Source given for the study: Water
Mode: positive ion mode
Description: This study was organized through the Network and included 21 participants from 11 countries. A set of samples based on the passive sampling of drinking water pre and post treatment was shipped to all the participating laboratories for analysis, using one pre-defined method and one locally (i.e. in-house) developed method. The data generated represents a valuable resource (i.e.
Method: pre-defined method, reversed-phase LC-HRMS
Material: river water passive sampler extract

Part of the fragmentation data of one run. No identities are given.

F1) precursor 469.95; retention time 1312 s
443.3335 (100) 444.3361 (27) 133.0821 (13) 459.3061 (12) 283.1717 (11)
89.0597 (8) 459.1827 (8) 164.9209 (6) 443.2005 (5) 445.3309 (4)
184.8875 (4) 460.3175 (4) 177.1068 (3) 180.8988 (3)

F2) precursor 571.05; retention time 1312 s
531.3875 (100) 547.3624 (61) 133.0870 (48) 327.1978 (38) 532.3879 (38)
164.9209 (31) 89.0558 (28) 531.2484 (28) 549.3676 (24) 548.3612 (22)
177.1143 (20) 180.8932 (19) 535.2356 (18) 371.2295 (17) 531.2322 (16)
547.2408 (15) 515.2667 (13)

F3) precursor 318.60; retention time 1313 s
312.3625 (100) 313.3657 (23) 89.0571 (16) 313.3557 (8) 60.0796 (7)
133.0821 (6) 161.0908 (5) 57.0673 (4) 312.3303 (4) 161.0962 (4)
313.3806 (3) 314.3680 (3) 133.0788 (3) 311.2916 (3) 311.2966 (3)
312.3377 (3) 60.0828 (2) 135.0423 (2) 109.0982 (2) 98.9807 (2)

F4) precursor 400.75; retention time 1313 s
311.2941 (100) 283.2614 (99) 393.2969 (75) 164.9209 (74) 327.0783 (47)
311.3090 (46) 399.1819 (35) 180.8912 (34) 394.3026 (32) 89.0557 (31)
312.2955 (31) 284.2688 (29) 133.0837 (28) 184.8913 (27) 385.2978 (25)
301.1318 (23)

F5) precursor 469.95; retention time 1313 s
443.3334 (100) 89.0584 (36) 444.3360 (27) 283.1717 (25) 133.0821 (21)
459.3150 (11) 459.1766 (10) 177.1124 (9) 164.9191 (8) 311.2916 (7)
239.1519 (7) 445.3427 (5) 443.2004 (5) 284.1789 (5) 449.3242 (4)

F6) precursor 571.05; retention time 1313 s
531.3873 (100) 547.3589 (75) 133.0821 (54) 327.2002 (38) 532.3813 (31)
548.3677 (26) 89.0584 (23) 561.2300 (22) 547.2210 (22) 177.1105 (22)
164.9173 (21) 531.2224 (20) 531.2418 (18) 306.8518 (18) 535.2290 (17)
371.2240 (17) 559.2861 (15) 180.8893 (15) 557.2131 (12)

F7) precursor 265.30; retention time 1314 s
241.0661 (100) 213.0350 (57) 256.2613 (27) 242.0698 (15) 57.0683 (14)
225.0363 (14) 226.0441 (12) 256.2725 (11) 240.0602 (11) 214.0382 (10)
226.0398 (9) 57.0662 (9) 226.0483 (9) 257.2622 (7) 95.0855 (7)
253.0645 (6) 184.0333 (6) 197.0395 (6) 256.2972 (6) 239.0521 (6)
158.1520 (6) 88.0742 (6) 257.2690 (6) 243.0624 (6) 239.0477 (6)
253.0689 (5) 55.0524 (5) 212.0282 (5) 71.0836 (4) 225.0447 (4)
55.0504 (4) 240.0689 (4) 119.0791 (4) 242.0611 (4) 71.0859 (4)
242.0545 (4)

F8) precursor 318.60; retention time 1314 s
312.3625 (100) 313.3657 (21) 313.3607 (17) 89.0584 (13) 60.0796 (8)
161.0962 (5) 57.0673 (4) 57.0694 (4) 314.3654 (4) 133.0837 (4)
311.2916 (3) 133.0885 (3) 98.9821 (3) 154.1194 (2) 311.1628 (2)
109.0982 (2) 135.0407 (2)

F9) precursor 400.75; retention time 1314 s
89.0584 (100) 283.2662 (98) 393.2969 (90) 311.2892 (88) 283.2614 (82)
283.2567 (80) 311.2990 (79) 133.0853 (61) 164.9209 (61) 133.0804 (54)
149.0194 (46) 109.0982 (38) 385.2868 (38) 164.9137 (36) 180.8912 (36)
195.1170 (33) 180.8875 (33) 73.0439 (32) 283.2496 (32) 184.8874 (31)
195.1229 (30) 327.0783 (29) 312.2980 (28) 327.0682 (28) 385.2978 (27)
180.8988 (27) 57.0662 (27) 394.2998 (26) 95.0827 (26) 394.3054 (25)
399.1678 (25) 399.1790 (25)

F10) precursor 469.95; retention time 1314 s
443.3364 (100) 444.3419 (24) 89.0584 (12) 283.1740 (12) 133.0837 (12)
459.1766 (10) 459.3120 (10) 164.9155 (7) 445.3427 (6) 311.2966 (5)
443.2064 (5) 443.1916 (4) 177.1124 (4) 180.8893 (4) 448.2715 (4)

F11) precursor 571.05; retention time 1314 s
531.3841 (100) 133.0821 (88) 327.2002 (62) 89.0597 (61) 547.3688 (54)
547.3491 (48) 532.3878 (32) 164.9173 (29) 177.1124 (28) 547.2407 (25)
371.2213 (22) 531.2385 (22) 526.4445 (21) 415.2517 (20) 548.3776 (19)
535.2419 (19) 549.3675 (18) 547.2243 (18) 326.8093 (17) 306.8469 (17)
342.7927 (16) 180.8931 (15) 557.2231 (15)

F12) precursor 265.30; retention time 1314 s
241.0681 (100) 213.0348 (47) 256.2632 (17) 256.2588 (17) 225.0382 (16)
256.2677 (14) 242.0739 (11) 240.0578 (10) 240.0535 (9) 57.0693 (8)
214.0400 (8) 57.0672 (8) 226.0438 (8) 240.0643 (8) 225.0298 (7)
253.0687 (7) 239.0497 (7) 197.0432 (6) 197.0373 (6) 214.0359 (5)
212.0300 (5) 257.2643 (5) 184.0312 (5) 226.0375 (5) 88.0741 (5)
81.0682 (4) 212.0218 (4) 256.2767 (4) 158.1536 (4) 71.0847 (4)
253.0620 (4) 256.2970 (4) 158.1501 (4) 254.0724 (4) 71.0823 (3)
253.0754 (3)

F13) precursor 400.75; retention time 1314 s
311.2913 (100) 283.2612 (99) 311.2987 (99) 164.9171 (81) 393.3021 (58)
393.2965 (58) 393.2910 (57) 327.0755 (56) 283.2730 (52) 133.0852 (50)
164.9243 (49) 186.9104 (42) 180.8967 (42) 311.2814 (37) 399.1815 (37)
184.8873 (35) 399.1730 (35) 312.2977 (31) 164.9117 (31) 184.8911 (31)
89.0583 (31) 394.3078 (30) 385.2864 (30) 327.0831 (30) 385.2947 (29)
312.3027 (28) 81.0669 (27)

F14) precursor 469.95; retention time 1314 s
443.3300 (100) 444.3385 (35) 283.1737 (19) 133.0836 (15) 459.3025 (12)
164.9189 (9) 177.1085 (8) 459.1701 (7) 89.0570 (7) 443.1882 (5)
184.8873 (5) 445.3333 (5) 311.2987 (5) 239.1430 (4)

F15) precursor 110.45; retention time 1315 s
58.0641 (100) 55.0534 (80) 62.9274 (64) 67.0531 (54) 77.0370 (47)
65.0373 (43) 91.0526 (39) 79.0509 (37) 79.0534 (35) 59.0718 (32)
93.0431 (27) 80.9734 (25) 51.0210 (22) 64.9252 (18) 66.0328 (15)
81.0669 (13) 53.0370 (13) 57.0693 (11) 69.0670 (11) 57.0322 (10)
50.0133 (10) 81.0694 (10) 69.0693 (10) 51.0240 (9) 55.0170 (9)
69.0437 (9) 55.0149 (8) 69.0460 (8) 83.0839 (7) 103.9564 (7)
69.0402 (7) 103.9535 (6) 66.0305 (6) 62.9619 (6) 70.0634 (6)
105.0671 (6)

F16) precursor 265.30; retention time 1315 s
241.0681 (100) 213.0348 (54) 256.2610 (19) 240.0578 (16) 225.0361 (14)
242.0739 (12) 242.0696 (11) 225.0319 (11) 226.0438 (11) 256.2700 (11)
57.0704 (11) 256.2542 (10) 214.0359 (9) 57.0683 (8) 226.0480 (8)
256.2745 (7) 226.0396 (7) 212.0259 (7) 242.0783 (6) 243.0644 (6)
197.0432 (6) 214.0421 (6) 184.0331 (6) 243.0600 (5) 239.0497 (5)
239.0518 (5) 253.0642 (5) 256.2902 (5) 102.0898 (5) 253.0732 (5)
158.1519 (4) 254.0769 (4) 55.0524 (4) 239.0453 (4) 81.0682 (4)
239.0562 (4)

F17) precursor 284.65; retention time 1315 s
89.0583 (100) 133.0836 (28) 201.0438 (15) 57.0672 (13) 90.0613 (10)
95.0854 (9) 279.0970 (8) 201.0399 (7) 177.1104 (7) 164.9189 (7)
279.0923 (7) 200.2008 (6) 279.0853 (6) 134.0863 (6) 282.2768 (6)
200.1968 (6) 83.0814 (6) 83.0839 (5) 109.0981 (5) 149.0210 (5)
149.0244 (5) 267.0030 (5) 133.0916 (5) 133.0949 (5) 123.1139 (5)
164.9243 (4) 69.0693 (4) 121.1004 (4) 67.0531 (4) 164.9153 (4)
55.0513 (4) 105.0700 (4) 81.0694 (4) 55.0555 (4) 266.9938 (4)
87.0403 (4)

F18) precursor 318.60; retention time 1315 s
312.3622 (100) 313.3654 (19) 313.3579 (15) 89.0570 (11) 60.0784 (9)
161.0925 (4) 161.0960 (4) 312.3349 (4) 98.9820 (4) 133.0868 (3)
133.0836 (3) 135.0405 (3) 314.3676 (3) 57.0683 (3) 311.2938 (2)
109.0996 (2) 314.3626 (2) 133.0787 (2)

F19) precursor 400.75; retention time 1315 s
283.2612 (100) 311.2913 (70) 283.2659 (70) 89.0583 (60) 164.9189 (52)
133.0819 (51) 393.2965 (42) 133.0852 (37) 301.1364 (30) 180.8929 (27)
195.1188 (27) 399.1674 (26) 383.1896 (26) 393.2854 (26) 327.0805 (26)
385.2892 (24) 399.1815 (24) 57.0672 (24) 109.0967 (24) 149.0210 (23)
312.3027 (23) 399.2095 (23) 312.2977 (22) 284.2662 (22) 394.3050 (22)
327.0882 (22) 180.8967 (20) 195.1227 (20) 195.1266 (20)

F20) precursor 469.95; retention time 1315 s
443.3330 (100) 444.3385 (25) 283.1761 (20) 89.0583 (19) 133.0852 (14)
459.3055 (11) 164.9189 (9) 459.1731 (9) 443.2029 (6) 445.3452 (6)
180.8911 (6) 311.2938 (5) 177.1104 (5) 239.1430 (5) 465.3696 (4)

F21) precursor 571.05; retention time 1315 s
133.0836 (100) 327.1973 (90) 177.1085 (38) 531.3771 (38) 89.0583 (34)
371.2236 (30) 526.4279 (22) 547.3551 (22) 164.9207 (16) 531.2412 (16)
532.3872 (14) 415.2484 (14) 221.1341 (13) 328.2011 (12) 547.2369 (9)

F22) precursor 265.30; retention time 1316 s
241.0661 (100) 213.0350 (46) 256.2612 (17) 242.0719 (16) 240.0580 (12)
226.0419 (12) 225.0383 (10) 57.0683 (10) 256.2702 (9) 240.0623 (9)
225.0278 (7) 214.0340 (6) 225.0426 (6) 226.0503 (6) 214.0402 (6)
253.0689 (6) 212.0281 (6) 184.0332 (5) 239.0520 (5) 243.0667 (4)
257.2667 (4) 214.0443 (4) 239.0585 (4) 102.0885 (4) 158.1555 (4)
254.0770 (4) 197.0414 (4) 88.0755 (3) 257.2712 (3) 95.0827 (3)
71.0847 (3) 185.0363 (3) 227.0476 (3) 256.2837 (3) 137.0037 (3)
239.0477 (3)

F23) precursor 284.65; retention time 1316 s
89.0584 (100) 133.0820 (26) 133.0853 (26) 279.0925 (11) 201.0460 (11)
81.0695 (8) 57.0694 (8) 88.0741 (8) 201.0420 (7) 177.1105 (7)
279.0972 (7) 201.0499 (7) 69.0682 (6) 164.9245 (6) 69.0659 (6)
95.0813 (6) 282.2794 (5) 250.9607 (5) 164.9191 (5) 279.0855 (5)
267.0009 (5) 164.9136 (5) 95.0854 (5) 90.0614 (5) 200.2049 (4)
55.0524 (4) 67.0520 (4) 83.0840 (4) 282.2746 (4) 98.9835 (4)
71.0835 (4) 200.1989 (4) 81.0657 (4) 107.0841 (4) 123.1140 (4)

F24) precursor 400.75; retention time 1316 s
311.2940 (100) 283.2566 (79) 164.9154 (79) 393.2996 (75) 133.0853 (73)
89.0570 (63) 164.9263 (55) 327.0782 (44) 195.1169 (38) 399.1845 (30)
149.0194 (28) 184.8817 (27) 312.2930 (27) 301.1366 (25) 180.8912 (25)
186.9105 (24)

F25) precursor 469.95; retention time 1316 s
443.3333 (100) 283.1763 (56) 89.0584 (56) 133.0836 (46) 444.3359 (24)
239.1475 (18) 177.1086 (16) 459.3028 (13) 459.1795 (10) 284.1741 (7)
164.9191 (6) 134.0896 (6) 445.3485 (5) 445.3248 (5) 443.2003 (5)
465.3699 (4)

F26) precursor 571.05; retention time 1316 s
133.0836 (100) 327.2001 (86) 371.2293 (45) 177.1105 (41) 89.0584 (33)
526.4283 (28) 415.2487 (26) 531.3937 (21) 415.2545 (21) 371.2347 (21)
547.3555 (20) 531.3840 (19) 526.4379 (19) 328.2039 (14) 547.3687 (12)
531.3678 (11) 526.4444 (11) 221.1364 (11) 531.3743 (10) 221.1322 (10)
134.0912 (9) 372.2280 (9) 283.1740 (9) 164.9172 (8) 415.2659 (8)
527.4369 (8) 531.2513 (7) 509.4040 (7) 527.4304 (7) 328.1963 (7)
415.2373 (7) 531.2416 (7) 134.0880 (6) 531.2351 (6) 532.3876 (6)
548.3708 (6)

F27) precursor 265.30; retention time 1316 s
241.0683 (100) 213.0350 (46) 256.2634 (21) 225.0362 (17) 240.0623 (13)
242.0676 (12) 242.0741 (12) 240.0558 (11) 226.0419 (11) 253.0666 (8)
57.0683 (8) 214.0381 (7) 57.0704 (6) 239.0498 (6) 257.2689 (6)
254.0748 (5) 184.0313 (5) 212.0260 (5) 226.0503 (5) 197.0414 (4)
212.0301 (4) 256.2904 (4) 254.0815 (4) 257.2622 (4) 226.0334 (4)
88.0728 (4) 158.1537 (4) 197.0355 (4) 102.0913 (3) 243.0623 (3)
88.0755 (3) 243.0667 (3) 239.0563 (3) 214.0463 (3) 226.0545 (3)
254.0703 (3)

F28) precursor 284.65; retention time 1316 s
89.0584 (100) 133.0820 (17) 201.0400 (7) 201.0460 (6) 57.0704 (6)
69.0682 (4) 57.0662 (4) 83.0827 (4) 67.0543 (4) 81.0657 (4)
90.0627 (4) 200.1969 (4) 133.0950 (4) 55.0524 (4) 95.0827 (4)
149.0177 (4) 279.0972 (4) 279.0855 (3) 135.1124 (3) 279.0902 (3)
107.0812 (3) 109.0967 (3) 109.0997 (3) 119.0837 (3) 149.0245 (3)
250.9629 (3) 200.2029 (3) 134.0896 (3) 266.9985 (3) 69.0717 (3)
81.0707 (3) 95.0868 (3) 105.0672 (3) 88.0755 (3) 107.0841 (3)
121.0974 (3)

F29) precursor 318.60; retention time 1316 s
312.3624 (100) 313.3681 (23) 313.3631 (20) 60.0807 (10) 60.0785 (9)
313.3780 (8) 57.0694 (6) 161.0926 (5) 312.3376 (4) 89.0584 (4)
311.2965 (4) 57.0672 (3) 311.2866 (3) 312.3302 (3) 135.0406 (3)
314.3703 (3) 89.0557 (2) 251.0407 (2) 312.3252 (2)

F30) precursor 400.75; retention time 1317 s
283.2614 (100) 311.2891 (99) 164.9172 (85) 393.2940 (83) 89.0584 (52)
186.9124 (46) 184.8874 (46) 133.0804 (38) 395.3010 (37) 399.1733 (37)
180.8912 (37) 327.0732 (33) 301.1439 (31)

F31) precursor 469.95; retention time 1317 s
443.3333 (100) 444.3448 (24) 133.0836 (18) 283.1740 (18) 459.3088 (15)
89.0584 (10) 459.2968 (9) 239.1497 (8) 164.9172 (7) 177.1086 (6)
459.1795 (6) 460.3052 (6) 443.2121 (5) 311.2891 (5) 445.3455 (4)
284.1835 (4)

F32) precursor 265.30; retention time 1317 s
241.0659 (100) 213.0349 (64) 256.2610 (18) 242.0718 (17) 242.0674 (17)
225.0382 (14) 240.0622 (13) 226.0460 (12) 57.0672 (9) 240.0666 (9)
242.0762 (8) 226.0375 (8) 212.0280 (7) 212.0239 (7) 214.0359 (7)
243.0622 (6) 197.0393 (6) 253.0643 (6) 88.0728 (6) 243.0688 (6)
184.0350 (6) 239.0540 (5) 256.2970 (5) 253.0710 (5) 214.0421 (5)
57.0715 (5) 175.1077 (5) 254.0747 (4) 215.0311 (4) 137.0003 (4)
102.0870 (4) 239.0475 (4) 257.2688 (4) 71.0823 (4) 197.0354 (4)
102.0898 (4)

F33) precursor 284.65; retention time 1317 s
89.0583 (100) 133.0852 (30) 57.0683 (12) 201.0419 (11) 201.0459 (10)
279.0948 (9) 177.1085 (8) 279.0994 (6) 164.9208 (6) 109.1011 (6)
149.0193 (6) 250.9672 (6) 88.0728 (6) 81.0682 (6) 83.0839 (5)
55.0524 (5) 81.0707 (5) 69.0682 (5) 95.0799 (5) 282.2745 (5)
95.0854 (5) 279.0807 (5) 62.9987 (5) 105.0686 (5) 164.9172 (5)
267.0030 (5) 135.1172 (4) 121.0973 (4) 57.0715 (4) 67.0508 (4)
266.9915 (4) 60.0806 (4) 95.0827 (4)

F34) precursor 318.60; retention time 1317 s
312.3623 (100) 313.3679 (21) 313.3629 (20) 60.0784 (8) 60.0806 (7)
57.0693 (6) 57.0672 (5) 312.3350 (5) 311.2889 (4) 161.0978 (4)
135.0438 (3) 89.0557 (3) 161.0907 (3) 89.0597 (3) 314.3652 (3)
311.1651 (2) 135.0389 (2) 133.0820 (2) 312.3275 (2) 71.0835 (2)
314.3777 (2) 311.1527 (2)

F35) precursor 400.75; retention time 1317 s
283.2636 (100) 311.2988 (91) 164.9172 (77) 393.2882 (52) 89.0583 (46)
109.0981 (44) 327.0755 (36) 180.8892 (36) 133.0803 (32) 284.2639 (30)
184.8835 (27) 312.3027 (26) 301.1414 (25) 372.3443 (24)

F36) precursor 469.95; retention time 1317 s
443.3331 (100) 444.3416 (22) 89.0583 (11) 459.3086 (10) 283.1762 (9)
133.0820 (9) 459.1823 (6) 443.3065 (6) 164.9190 (5) 460.3110 (5)
239.1517 (4) 445.3394 (4) 177.1104 (4) 462.2889 (3) 184.8873 (3)
448.2711 (3) 180.8930 (3)

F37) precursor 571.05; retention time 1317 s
89.0583 (100) 133.0868 (73) 531.3804 (56) 177.1104 (43) 327.2050 (40)
547.3618 (39) 532.3906 (30) 371.2210 (29) 164.9172 (28) 180.8911 (23)
415.2428 (23) 531.2413 (22) 515.2694 (20) 532.2513 (17) 559.2823 (16)
548.3607 (15) 535.2220 (14)

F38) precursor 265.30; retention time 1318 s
241.0681 (100) 213.0369 (39) 213.0328 (39) 256.2610 (19) 242.0696 (13)
256.2678 (12) 225.0382 (10) 225.0319 (10) 240.0557 (10) 57.0693 (10)
225.0424 (9) 240.0600 (9) 226.0418 (8) 240.0644 (7) 214.0401 (7)
256.2768 (6) 214.0359 (6) 57.0715 (6) 213.0472 (6) 175.1115 (6)
239.0540 (5) 253.0643 (5) 256.3015 (5) 212.0259 (5) 88.0741 (5)
243.0600 (5) 197.0413 (5) 102.0898 (5) 71.0847 (5) 254.0724 (4)
184.0293 (4) 212.0219 (4) 55.0524 (4) 243.0688 (4) 81.0682 (4)
239.0497 (4)

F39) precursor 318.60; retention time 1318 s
312.3623 (100) 313.3654 (19) 313.3580 (13) 60.0784 (10) 313.3754 (7)
57.0693 (7) 60.0817 (6) 161.0925 (5) 89.0583 (5) 312.3399 (4)
312.3350 (3) 55.0524 (3) 311.2889 (3) 135.0422 (3) 135.0389 (3)
57.0715 (2) 312.3846 (2) 311.1651 (2) 133.0836 (2) 98.9820 (2)
91.0512 (2) 312.3300 (2) 164.9154 (2) 314.3602 (2) 311.2988 (2)
109.0981 (2)

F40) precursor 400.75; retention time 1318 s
283.2636 (100) 311.2963 (97) 393.2938 (52) 164.9154 (51) 89.0583 (43)
133.0836 (39) 385.2892 (32) 385.2286 (28) 312.2978 (27) 184.8854 (26)
399.1731 (26) 327.0806 (24) 297.2828 (24) 135.1123 (24) 200.8608 (24)
180.8892 (23) 301.1340 (23)
